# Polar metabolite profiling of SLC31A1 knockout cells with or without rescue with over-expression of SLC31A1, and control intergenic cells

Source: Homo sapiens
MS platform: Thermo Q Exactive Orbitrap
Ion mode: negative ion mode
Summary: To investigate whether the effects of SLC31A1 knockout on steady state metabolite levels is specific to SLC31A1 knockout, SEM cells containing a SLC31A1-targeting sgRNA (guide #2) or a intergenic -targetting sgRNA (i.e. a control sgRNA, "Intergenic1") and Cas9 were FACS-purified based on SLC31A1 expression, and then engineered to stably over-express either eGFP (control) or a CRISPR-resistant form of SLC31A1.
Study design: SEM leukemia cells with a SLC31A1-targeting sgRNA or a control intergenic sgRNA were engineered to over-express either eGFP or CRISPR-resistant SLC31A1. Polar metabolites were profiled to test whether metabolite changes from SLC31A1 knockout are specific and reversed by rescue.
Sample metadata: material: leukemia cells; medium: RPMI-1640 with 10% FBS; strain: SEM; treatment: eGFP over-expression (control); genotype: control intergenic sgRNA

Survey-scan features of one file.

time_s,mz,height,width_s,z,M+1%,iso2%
306,154.003,5.1e6,11,-,-,-
306,395.169,4.0e6,3,-,-,-
306,156.001,4.0e6,11,-,-,-
307,260.993,5.4e7,95,-,-,-
308,153.997,7.0e8,107,-,-,-
308,394.987,1.8e7,67,-,-,-
308,199.982,7.9e6,103,-,-,-
308,262.988,6.0e6,71,-,-,-
309,110.991,4.1e7,21,1,9,-
309,394.938,3.4e7,95,-,-,-
309,123.999,1.1e7,83,-,-,-
309,225.997,4.1e6,3,-,-,-
311,794.935,2.2e7,64,-,-,-
311,257.873,5.2e6,6,-,-,-
311,138.988,5.0e6,13,-,-,-
311,395.015,4.3e6,17,-,-,-
312,394.753,6.4e6,20,-,-,-
313,276.988,3.5e7,73,-,-,-
313,107.991,1.2e7,40,-,-,-
314,394.965,4.4e9,99,-,-,-
314,153.992,1.0e7,13,-,-,-
314,398.956,8.8e6,68,-,-,-
316,353.974,4.9e6,12,-,-,-
317,256.974,4.1e6,5,-,-,-
321,395.968,7.0e8,99,-,-,-
321,396.960,3.4e8,100,1,17,-
321,98.743,7.8e6,100,-,-,-
321,795.936,6.5e6,41,-,-,-
321,395.173,5.8e6,22,-,-,-
321,305.970,5.5e6,13,-,-,-
322,790.938,9.3e8,62,1,35,22
322,87.885,3.5e7,57,-,-,-
322,87.883,2.2e7,52,-,-,-
322,87.996,1.1e7,59,-,-,-
322,87.995,5.8e6,46,-,-,-
322,154.996,5.7e6,22,-,-,-
324,791.014,7.0e6,35,-,-,-
324,394.757,4.6e6,16,-,-,-
324,88.105,4.2e6,37,-,-,-
325,394.944,3.3e7,89,-,-,-
325,398.967,9.6e6,12,-,-,-
325,257.963,9.0e6,13,-,-,-
325,162.002,4.1e6,51,-,-,-
327,306.985,7.5e8,100,-,-,-
327,122.991,5.8e7,17,-,-,-
327,277.996,7.3e6,12,-,-,-
327,154.003,5.5e6,17,-,-,-
328,139.989,2.4e7,16,-,-,-
328,260.987,2.0e7,10,-,-,-
328,257.996,1.7e7,10,-,-,-
328,154.985,1.4e7,17,-,-,-
328,217.986,4.3e6,11,-,-,-
328,139.985,4.1e6,13,-,-,-
330,813.923,4.5e6,13,-,-,-
332,130.087,1.8e7,6,-,-,-
332,94.981,7.3e6,5,-,-,-
332,273.006,4.5e6,22,-,-,-
333,228.012,5.6e7,29,1,13,5
335,198.014,1.0e7,32,-,-,-
335,416.947,5.1e6,11,-,-,-
335,335.016,4.3e6,6,-,-,-
335,181.992,4.1e6,8,-,-,-
336,272.002,2.7e7,30,-,-,-
338,199.022,4.4e6,25,-,-,-
340,269.039,4.4e7,38,-,-,-
340,94.981,1.9e7,10,-,-,-
340,246.023,5.5e6,43,-,-,-
340,319.003,4.3e6,33,-,-,-
343,270.043,6.8e6,38,-,-,-
344,276.016,1.9e7,45,-,-,-
344,760.965,8.3e6,54,-,-,-
344,277.009,6.8e6,43,-,-,-
348,758.966,4.6e7,56,1,36,-
349,275.013,1.5e8,47,-,-,-
351,257.981,4.9e8,3,1,13,9
351,229.986,5.4e7,3,1,11,8
351,350.975,4.6e7,3,1,14,8
351,275.979,9.1e6,3,-,-,-
351,273.976,7.7e6,3,1,12,-
351,196.979,5.8e6,6,-,-,-
351,261.980,4.0e6,3,-,-,-
354,316.040,7.5e6,43,-,-,-
357,217.020,5.8e6,46,-,-,-
359,362.993,1.6e8,44,1,15,-
359,245.015,1.8e7,46,-,-,-
362,137.104,8.1e6,41,-,-,-
363,130.087,2.4e7,38,-,-,-
367,726.994,4.5e7,27,1,33,12
370,153.997,9.5e7,19,-,-,-
370,128.035,5.1e6,6,-,-,-
371,257.981,1.2e8,3,1,14,11
371,229.986,1.3e7,3,1,10,9
371,350.975,1.1e7,3,-,-,-
373,89.024,2.6e7,37,-,-,-
379,257.981,6.3e7,3,1,13,8
379,89.024,2.8e7,19,1,4,-
379,187.042,1.5e7,6,1,7,-
379,128.035,9.0e6,10,-,-,-
379,229.986,6.2e6,3,1,13,12
379,186.045,3.9e6,6,-,-,-
